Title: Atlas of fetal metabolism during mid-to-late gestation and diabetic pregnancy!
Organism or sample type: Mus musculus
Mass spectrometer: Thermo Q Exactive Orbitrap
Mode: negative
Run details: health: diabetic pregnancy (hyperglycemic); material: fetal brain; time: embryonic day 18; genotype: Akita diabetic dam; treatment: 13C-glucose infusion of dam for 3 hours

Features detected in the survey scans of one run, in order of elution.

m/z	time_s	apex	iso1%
177.0393	549	3.0e4	-
394.0662	552	2.4e5	-
170.9956	552	2.3e5	-
484.9853	552	2.1e5	-
266.9670	552	1.7e5	-
134.0571	552	1.4e5	-
171.9994	552	1.2e5	-
549.0611	552	1.1e5	-
417.0193	552	1.1e5	-
232.9970	552	8.5e4	-
350.0239	552	7.7e4	-
446.9756	552	7.1e4	-
198.9167	552	6.6e4	-
476.9571	552	5.0e4	-
418.9724	552	4.8e4	-
351.0271	552	4.7e4	-
234.9127	552	4.5e4	-
332.8897	552	4.1e4	-
574.9339	552	3.9e4	-
349.0208	555	1.9e5	-
377.0116	555	1.6e5	-
535.0351	555	1.3e5	-
135.0698	555	1.0e5	-
252.9235	555	9.9e4	-
497.0535	555	8.5e4	-
348.0246	555	7.1e4	-
312.9767	555	7.0e4	-
505.0390	555	6.6e4	-
283.0294	555	6.2e4	-
475.0287	555	5.5e4	-
236.9872	555	4.8e4	-
402.9673	555	4.7e4	-
135.0329	555	4.0e4	-
410.9530	555	3.1e4	-
322.0529	555	2.4e4	-
242.0331	558	2.2e5	-
182.9878	558	1.1e5	-
390.9535	558	8.7e4	-
426.9125	558	4.9e4	-
291.1215	558	4.0e4	-
454.8370	558	3.9e4	-
182.9472	558	3.1e4	-
423.0212	561	2.5e5	-
415.0354	561	2.2e5	-
289.1147	561	2.2e5	-
182.9553	561	9.0e4	-
346.9467	561	8.8e4	-
290.1180	561	7.7e4	-
182.0115	561	5.6e4	-
422.0248	561	5.4e4	-
365.9892	561	5.0e4	-
685.0046	561	4.2e4	-
379.0178	561	4.0e4	-
356.8608	561	3.2e4	-
364.9570	561	3.1e4	-
136.9481	561	2.4e4	-
389.9571	561	2.2e4	-
282.0196	564	1.8e5	42
182.8988	564	1.3e5	-
134.9866	564	8.7e4	-
79.9555	564	7.8e4	-
361.0064	564	7.0e4	-
328.9360	564	6.4e4	-
307.1503	564	6.1e4	-
283.0226	564	5.5e4	-
206.9361	564	5.2e4	-
184.9667	564	5.0e4	-
283.5245	564	4.7e4	-
587.0276	564	4.3e4	-
184.8947	564	4.2e4	-
486.0307	564	3.5e4	-
310.9878	564	3.4e4	-
116.0703	564	3.2e4	-
106.9793	564	3.0e4	-
203.1026	564	2.5e4	-
93.0163	564	2.4e4	-
665.2128	568	1.2e5	26
338.9876	568	1.1e5	-
371.9451	568	7.8e4	-
135.0466	568	6.4e4	-
134.9881	568	5.7e4	-
182.9960	568	5.2e4	-
178.9020	568	4.3e4	-
353.9350	568	3.9e4	-
603.9637	571	2.2e5	15
625.9330	571	1.2e5	32
460.0259	571	9.9e4	-
449.0324	571	8.9e4	-
536.0674	571	7.2e4	-
196.0642	571	6.7e4	-
195.9814	571	5.4e4	-
196.0220	571	5.2e4	-
723.9112	571	4.7e4	-
369.9563	571	4.6e4	-
647.9139	571	4.3e4	-
176.0188	571	4.0e4	-
196.9901	571	3.7e4	-
312.4630	571	3.5e4	-
576.9476	571	3.1e4	-
641.9108	571	2.9e4	-
701.9395	571	2.1e4	-
126.0295	571	2.1e4	-
708.0200	571	1.9e4	-
264.4727	574	2.1e5	-
252.4899	574	1.4e5	17
516.9711	574	1.3e5	52
323.0276	574	8.5e4	-
180.5205	574	8.2e4	-
276.9801	574	7.8e4	-
543.9328	574	7.4e4	-
570.9618	574	6.6e4	-
284.9776	574	6.4e4	-
200.9926	574	6.1e4	-
545.9662	574	5.5e4	-
549.9360	574	4.8e4	-
424.9760	574	4.5e4	-
565.9584	574	4.2e4	-
465.4745	574	4.2e4	-
195.9163	574	3.6e4	-
542.9265	574	3.5e4	-
583.9640	574	3.2e4	-
384.0315	574	3.2e4	-
407.0075	574	2.9e4	-
126.4976	574	2.0e4	-
264.9752	574	1.9e4	-
456.0206	577	2.3e5	20
467.0429	577	2.1e5	23
254.9904	577	1.5e5	-
663.0230	577	1.1e5	26
271.9993	577	1.1e5	-
480.9705	577	1.1e5	-
258.9769	577	5.6e4	-
501.0403	577	5.2e4	-
135.0231	577	3.8e4	-
505.8651	577	3.6e4	-
511.0025	577	3.3e4	-
622.0776	577	3.3e4	-
442.9734	577	3.0e4	-
175.0347	577	2.9e4	-
748.0537	577	2.6e4	-
645.9204	577	2.3e4	-
308.9776	577	2.3e4	-
408.0106	577	2.3e4	-
392.9022	577	2.0e4	-
524.9598	577	1.9e4	-
249.1488	577	1.8e4	-
259.0400	577	1.7e4	-
263.0350	580	2.3e5	-
282.0282	580	1.5e5	-
416.9650	580	1.3e5	-
766.0166	580	1.1e5	28
264.0385	580	1.1e5	-
317.0981	580	9.6e4	-
230.9958	580	8.5e4	-
336.9991	580	7.7e4	-
522.0600	580	6.9e4	-
360.0084	580	5.7e4	-
160.9608	580	5.3e4	-
787.9937	580	5.0e4	-
339.0351	580	4.9e4	-
415.0748	580	4.3e4	-
388.9647	580	3.9e4	-
220.9822	580	3.0e4	-
313.0341	580	2.4e4	-
400.0404	580	2.3e4	-
200.0023	580	2.1e4	-
393.4894	580	1.9e4	-
627.9319	580	1.8e4	-
182.9879	583	9.5e4	-
378.9803	583	6.7e4	-
393.0067	583	6.1e4	-
742.0663	583	4.9e4	-
281.0035	583	4.2e4	-
373.0992	583	3.3e4	-
260.1242	583	2.9e4	-
302.0639	583	2.6e4	-
107.0488	583	1.9e4	-
296.0073	587	1.4e5	-
316.0332	587	1.1e5	-
182.9343	587	1.0e5	-
545.1008	587	7.0e4	-
303.0218	587	6.1e4	-
205.0342	587	5.8e4	-
262.9621	587	5.3e4	-
349.0531	587	2.4e4	-
135.0715	587	1.7e4	-
254.0332	587	1.4e4	-
303.1388	590	1.2e5	-
566.1217	590	1.1e5	48
303.2180	590	8.7e4	-
569.1315	590	6.5e4	-
274.1403	590	5.1e4	-
118.9972	590	3.8e4	-
341.1082	590	3.3e4	-
707.0829	590	3.0e4	-
407.0524	590	3.0e4	-
585.0928	590	2.7e4	-
618.1074	590	2.5e4	-
149.0077	590	2.4e4	-
243.0620	590	1.8e4	-
